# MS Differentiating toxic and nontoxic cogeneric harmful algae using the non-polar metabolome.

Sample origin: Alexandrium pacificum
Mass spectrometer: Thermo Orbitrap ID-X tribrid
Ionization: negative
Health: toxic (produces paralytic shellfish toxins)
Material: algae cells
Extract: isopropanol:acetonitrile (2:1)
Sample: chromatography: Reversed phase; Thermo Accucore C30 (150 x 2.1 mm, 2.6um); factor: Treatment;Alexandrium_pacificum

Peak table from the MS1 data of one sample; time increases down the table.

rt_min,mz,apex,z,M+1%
1.32,787.337,4.5e5,1,44
1.32,381.264,4.1e5,-,-
1.32,353.233,3.7e5,-,-
1.32,833.328,2.3e5,1,40
1.32,1393.701,1.9e5,1,78
1.32,939.500,1.6e5,-,-
1.32,437.291,1.4e5,-,-
1.32,499.329,1.4e5,-,-
1.33,543.282,1.8e5,-,-
1.34,971.505,3.2e5,1,57
1.34,323.223,3.0e5,-,-
1.34,415.270,2.2e5,1,26
1.34,413.291,1.7e5,-,-
1.35,397.260,2.3e5,1,27
1.36,359.222,2.1e5,-,-
1.36,371.280,2.0e5,-,-
1.36,311.223,7.2e5,1,21
1.36,807.436,3.2e5,1,57
1.36,343.249,2.8e5,1,23
1.36,554.333,2.2e5,-,-
1.36,269.213,1.6e5,-,-
1.37,327.254,7.2e5,1,27
1.37,441.286,2.4e5,1,28
1.37,401.291,1.7e5,-,-
1.37,337.238,1.6e5,-,-
1.38,509.277,4.3e5,-,-
1.38,833.403,3.3e5,1,43
1.38,511.329,1.4e5,-,-
1.39,536.345,4.1e5,1,23
1.39,309.207,2.9e5,1,30
1.39,365.269,1.8e5,-,-
1.40,527.254,8.4e5,1,24
1.41,369.264,4.8e5,-,-
1.41,547.251,3.6e5,1,33
1.41,1127.724,3.0e5,1,54
1.41,495.334,1.7e5,-,-
1.41,395.199,1.7e5,-,-
1.41,391.216,1.3e5,-,-
1.42,546.257,2.8e5,-,-
1.42,510.280,1.7e5,-,-
1.43,669.258,7.6e5,1,30
1.43,463.271,3.4e5,1,30
1.43,572.271,2.1e5,1,36
1.43,1065.565,1.9e5,1,63
1.43,485.313,1.4e5,-,-
1.44,293.213,8.0e5,1,21
1.44,277.145,2.6e5,-,-
1.44,529.258,2.3e5,1,26
1.45,821.452,7.9e5,1,45
1.45,168.836,4.8e5,-,-
1.45,395.280,3.1e5,-,-
1.45,835.467,3.0e5,1,50
1.46,291.197,7.2e5,1,21
1.46,317.212,2.3e5,1,24
1.46,558.328,1.5e5,-,-
1.47,321.174,7.7e5,-,-
1.47,427.307,3.2e5,-,-
1.47,200.859,2.3e5,-,-
1.47,173.435,1.4e5,-,-
1.47,275.169,1.4e5,-,-
1.48,168.836,6.6e5,-,-
1.48,478.272,3.2e5,1,28
1.48,172.832,2.6e5,-,-
1.48,323.169,2.4e5,-,-
1.48,275.202,1.7e5,-,-
1.49,612.953,6.5e5,1,13
1.49,837.483,2.8e5,1,38
1.49,1011.536,1.8e5,1,48
1.49,379.156,1.6e5,-,-
1.50,547.269,6.8e5,1,34
1.50,477.323,1.4e5,-,-
1.51,289.181,4.0e5,1,30
1.51,422.255,2.5e5,-,-
1.51,411.275,2.0e5,-,-
1.51,623.344,1.8e5,-,-
1.51,312.168,1.5e5,-,-
1.53,721.365,3.1e5,1,44
1.53,323.168,2.3e5,-,-
1.53,420.230,1.9e5,-,-
1.54,549.266,2.3e5,-,-
1.54,556.349,2.1e5,1,40
1.55,625.284,7.7e5,1,31
1.55,671.274,5.5e5,1,36
1.55,511.292,3.8e5,-,-
1.55,671.349,3.0e5,1,40
1.55,574.286,1.8e5,-,-
1.56,409.296,4.4e5,-,-
1.56,1018.633,2.3e5,1,81
1.56,542.747,2.1e5,-,-
1.56,540.749,1.6e5,-,-
1.56,544.745,1.4e5,-,-
1.56,933.434,1.3e5,1,48
1.57,446.313,4.0e5,1,29
1.57,772.504,3.9e5,1,51
1.57,574.320,1.9e5,1,42
1.57,496.306,1.8e5,-,-
1.57,967.669,1.8e5,1,52
1.59,463.217,2.7e5,1,30
1.60,481.258,3.9e5,1,25
1.60,319.228,1.4e5,-,-
1.60,295.228,2.3e5,1,32
1.60,259.002,1.4e5,-,-
1.61,359.222,2.6e5,1,24
1.62,353.200,5.5e5,1,23
1.63,383.223,2.0e5,1,24
1.65,293.213,2.5e5,-,-
1.66,341.212,4.1e5,-,-
1.67,263.166,2.1e5,-,-
1.67,249.150,1.7e5,-,-
1.67,291.008,1.5e5,-,-
1.68,435.312,6.1e5,1,25
1.68,411.254,1.7e5,-,-
1.68,618.960,1.7e5,-,-
1.68,624.238,1.4e5,-,-
1.68,736.323,1.3e5,-,-
1.70,651.300,4.4e5,-,-
1.70,464.256,2.6e5,-,-
1.70,397.227,2.4e5,1,27
1.70,578.248,2.1e5,1,26
1.71,596.336,6.6e5,1,40
1.71,397.238,3.2e5,1,32
1.71,788.975,3.1e5,1,18
1.71,771.381,2.4e5,1,49
1.71,415.270,1.5e5,-,-
1.71,173.435,1.4e5,-,-
1.72,397.296,7.0e5,1,21
1.72,546.345,6.3e5,1,43
1.72,674.352,5.5e5,1,42
1.72,441.323,5.1e5,1,25
1.72,365.248,5.1e5,-,-
1.72,1144.680,3.0e5,1,67
1.72,562.253,2.7e5,-,-
1.72,425.291,2.6e5,1,23
1.72,366.252,2.1e5,-,-
1.72,441.253,1.7e5,-,-
1.72,323.013,1.4e5,-,-
1.72,433.181,7.7e5,1,32
1.72,423.312,3.9e5,-,-
1.72,327.254,3.8e5,1,23
1.72,371.280,2.8e5,1,25
1.72,446.245,2.4e5,1,38
1.72,439.307,2.4e5,1,41
1.72,573.283,2.1e5,-,-
1.72,457.318,2.0e5,-,-
1.72,513.344,1.6e5,1,33
1.72,720.344,1.5e5,-,-
1.72,508.269,1.4e5,-,-
1.72,652.303,1.4e5,-,-
1.72,487.020,1.4e5,-,-
1.73,365.269,3.2e5,-,-
1.73,483.334,2.5e5,-,-
1.73,469.318,1.6e5,-,-
1.73,703.439,1.4e5,-,-
1.73,357.207,1.4e5,-,-
1.74,863.499,2.3e5,1,52
1.74,495.237,1.7e5,-,-
1.75,381.243,6.1e5,1,34
1.75,197.808,3.1e5,-,-
1.75,195.811,2.3e5,-,-
1.75,539.360,1.8e5,-,-
1.75,651.376,1.6e5,-,-
1.75,366.273,1.4e5,-,-
1.75,532.350,1.4e5,-,-
1.75,697.290,1.4e5,-,-
1.76,339.254,6.5e5,-,-
1.76,666.386,4.8e5,1,40
1.76,577.301,4.8e5,1,46
1.76,393.172,1.8e5,-,-
1.76,673.414,1.8e5,1,42
1.76,421.220,1.7e5,-,-
1.77,353.215,3.6e5,-,-
1.78,707.378,1.7e5,1,51
1.79,385.296,5.0e5,1,29
1.79,168.836,4.9e5,-,-
1.79,172.830,4.3e5,1,12
1.79,691.349,3.7e5,-,-
1.79,250.145,3.3e5,-,-
1.79,200.859,3.1e5,-,-
1.79,311.259,2.5e5,-,-
1.79,523.350,1.4e5,-,-
1.79,719.365,1.3e5,-,-
1.80,172.832,2.1e5,-,-
1.80,611.356,1.9e5,-,-
1.80,623.273,1.3e5,-,-
1.81,340.257,1.5e5,-,-
1.82,481.258,2.1e5,-,-
1.83,383.259,3.8e5,-,-
1.83,313.275,1.6e5,-,-
1.83,371.316,1.5e5,-,-
1.84,353.215,4.5e5,-,-
1.84,399.312,3.2e5,1,30
1.84,506.162,2.4e5,-,-
1.84,379.285,2.3e5,-,-
1.84,349.205,1.4e5,-,-
1.84,692.352,1.4e5,-,-
1.84,340.203,7.8e5,-,-
1.84,341.269,4.0e5,1,20
1.84,608.380,3.3e5,1,50
1.84,409.239,2.6e5,1,23
1.84,909.449,1.8e5,-,-
1.84,429.322,1.6e5,-,-
1.84,299.099,1.5e5,-,-
1.85,707.470,6.7e5,1,48
1.85,507.274,4.1e5,1,32
1.85,423.236,3.6e5,-,-
1.85,527.360,1.8e5,-,-
1.85,509.349,1.5e5,-,-
1.85,449.236,1.5e5,-,-
1.86,353.212,8.6e5,1,26
1.86,313.239,5.3e5,1,17
1.86,418.263,3.5e5,-,-
1.86,437.328,3.4e5,-,-
1.86,257.213,3.1e5,-,-
1.86,453.323,2.3e5,-,-
1.86,449.164,2.0e5,-,-
1.86,784.994,2.0e5,-,-
1.86,397.169,1.6e5,-,-
1.86,653.301,1.5e5,-,-
1.86,458.236,1.5e5,-,-
1.86,733.394,1.5e5,-,-
1.87,367.231,4.3e5,-,-
1.87,159.975,3.1e5,-,-
1.87,443.338,2.5e5,-,-
1.87,341.206,2.0e5,-,-
1.87,898.971,1.4e5,-,-
1.87,795.417,1.3e5,-,-
1.88,497.349,3.1e5,1,36
1.88,861.434,2.5e5,1,43
1.88,523.365,2.1e5,-,-
1.88,637.372,1.8e5,-,-
1.88,231.932,1.7e5,-,-
1.88,457.354,1.5e5,-,-
1.89,874.605,6.1e5,1,53
1.89,823.543,5.0e5,1,53
1.89,524.337,2.8e5,-,-
1.89,341.004,1.6e5,-,-
1.89,438.331,1.4e5,-,-
1.90,536.372,8.6e5,-,-
1.90,395.153,3.7e5,1,16
1.90,635.337,1.3e5,-,-
1.91,869.548,8.0e5,1,48
1.91,477.126,4.4e5,-,-
1.91,303.200,2.2e5,-,-
1.91,491.194,2.0e5,-,-
1.92,717.408,3.3e5,1,46
1.92,919.414,2.7e5,1,54
1.92,638.367,2.1e5,-,-
1.92,424.156,1.5e5,-,-
1.93,353.269,7.4e5,1,27
1.93,635.435,2.1e5,-,-
1.93,859.519,1.5e5,-,-
1.93,156.981,1.5e5,-,-
1.94,711.399,7.3e5,1,41
1.94,483.274,6.9e5,1,27
1.94,307.195,6.7e5,1,17
1.94,170.833,6.4e5,-,-
1.94,168.836,3.9e5,-,-
1.94,672.185,3.8e5,-,-
1.94,381.247,2.9e5,1,30
1.94,963.386,1.6e5,1,76
1.94,297.222,1.4e5,-,-
1.95,373.111,7.9e5,1,14
1.95,536.345,7.5e5,1,21
1.95,821.436,6.9e5,-,-
1.95,367.231,6.0e5,1,24
1.95,402.114,2.1e5,-,-
1.95,392.085,2.1e5,-,-
1.95,200.859,1.9e5,-,-
1.95,737.172,1.8e5,-,-
1.95,407.187,1.6e5,-,-
1.95,383.223,1.6e5,-,-
1.95,593.359,1.4e5,-,-
1.95,635.357,1.4e5,-,-
1.95,717.396,1.3e5,-,-
1.95,897.372,4.9e5,1,70
1.95,264.161,2.8e5,-,-
1.96,327.254,3.6e5,1,25
1.96,417.211,3.5e5,1,28
1.96,1158.552,3.4e5,1,90
1.97,411.312,7.6e5,1,26
1.97,828.567,5.6e5,1,46
1.97,588.375,2.6e5,1,33
1.97,382.247,2.5e5,-,-
1.97,567.390,2.0e5,-,-
1.97,553.376,1.8e5,-,-
1.97,229.196,1.6e5,-,-
1.97,547.380,1.5e5,-,-
1.98,451.343,5.2e5,1,36
1.98,762.553,2.8e5,1,36
1.98,495.334,2.7e5,1,27
1.98,888.969,1.8e5,-,-
1.98,961.579,1.8e5,-,-
1.98,648.343,1.5e5,-,-
1.98,609.400,1.3e5,-,-
1.99,602.352,8.4e5,1,35
1.99,716.393,3.4e5,2,80
1.99,822.440,3.2e5,-,-
1.99,1092.723,1.5e5,1,39
2.00,476.302,6.5e5,1,39
2.00,699.381,2.4e5,1,51
2.00,544.290,1.7e5,-,-
2.00,1013.703,1.6e5,1,77
2.00,430.297,1.6e5,-,-
2.00,461.364,1.5e5,-,-
2.00,523.348,1.5e5,-,-
2.00,530.868,1.4e5,-,-
2.01,369.243,6.6e5,1,25
2.01,429.286,5.2e5,1,26
2.01,271.228,4.0e5,1,25
2.01,507.370,2.6e5,1,36
2.01,481.329,2.0e5,-,-
2.01,537.899,1.4e5,-,-
2.01,543.391,1.3e5,-,-
2.02,1654.089,3.6e5,1,88
2.02,1091.719,2.6e5,-,-
2.02,629.348,2.5e5,-,-
2.02,445.260,2.2e5,-,-
2.02,1565.963,2.0e5,-,-
2.02,630.351,1.8e5,-,-
2.02,720.400,1.6e5,-,-
2.02,487.292,1.4e5,-,-
2.03,469.354,5.3e5,1,43
2.03,333.220,4.5e5,1,21
2.03,381.231,3.2e5,-,-
2.03,555.390,2.6e5,-,-
2.03,512.369,1.4e5,-,-
2.04,709.384,4.3e5,1,35
2.04,735.502,2.0e5,-,-
2.04,1083.753,1.6e5,-,-
2.04,510.285,1.5e5,-,-
2.05,481.354,4.0e5,-,-
2.05,611.416,2.5e5,-,-
2.05,512.301,2.0e5,-,-
2.05,285.244,1.8e5,-,-
2.05,618.385,1.7e5,-,-
2.06,497.386,5.2e5,1,32
2.06,467.338,4.2e5,1,32
2.06,711.502,3.6e5,-,-
2.06,527.397,3.0e5,-,-
2.06,541.376,2.1e5,-,-
2.06,580.339,1.9e5,-,-
2.06,425.252,1.8e5,-,-
2.06,413.270,1.7e5,-,-
2.06,615.332,1.6e5,-,-
2.07,413.327,6.0e5,-,-
2.07,428.302,3.0e5,1,44
2.07,496.290,1.6e5,-,-
2.07,887.482,1.5e5,-,-
2.07,949.481,1.3e5,-,-
2.07,425.258,6.4e5,1,17
2.07,560.380,5.5e5,1,35
2.07,789.331,4.8e5,1,39
2.07,383.328,4.7e5,1,28
2.07,386.197,3.4e5,-,-
2.07,581.405,2.9e5,-,-
2.07,482.358,1.8e5,-,-
2.07,734.186,1.7e5,-,-
2.07,493.354,1.3e5,-,-
2.08,275.202,4.4e5,-,-
2.08,407.317,4.4e5,1,30
2.08,661.485,2.8e5,-,-
2.08,418.273,2.3e5,-,-
2.08,395.259,2.2e5,-,-
2.08,865.463,1.8e5,-,-
2.08,341.306,1.8e5,-,-
2.08,756.490,1.7e5,-,-
2.09,381.247,6.3e5,1,23
2.09,469.285,4.5e5,-,-
2.09,499.365,3.1e5,-,-
2.09,665.325,2.9e5,-,-
2.09,401.254,2.9e5,-,-
2.09,515.339,2.3e5,-,-
2.09,368.288,2.3e5,-,-
2.09,562.359,2.0e5,-,-
2.09,419.295,1.4e5,-,-
2.09,437.023,1.3e5,-,-
2.10,538.316,8.1e5,1,33
2.10,987.515,4.8e5,1,47
2.10,790.511,4.6e5,1,64
2.10,859.452,3.5e5,-,-
2.10,367.231,2.8e5,-,-
2.10,375.236,2.6e5,-,-
2.10,513.311,2.3e5,-,-
2.10,610.473,2.1e5,-,-
2.10,497.258,1.9e5,-,-
2.10,410.236,1.9e5,-,-
2.10,676.415,1.7e5,-,-
2.10,458.162,1.6e5,-,-
2.10,702.195,1.4e5,-,-
2.10,531.319,1.4e5,-,-
2.11,401.164,7.5e5,-,-
2.11,159.975,6.4e5,-,-
2.11,489.278,4.6e5,-,-
2.11,670.417,3.4e5,1,35
2.11,761.461,2.5e5,1,49
2.11,466.363,1.9e5,-,-
2.11,349.236,1.7e5,-,-
2.11,597.400,1.7e5,-,-
2.12,391.252,5.5e5,-,-
2.12,439.286,3.6e5,1,40
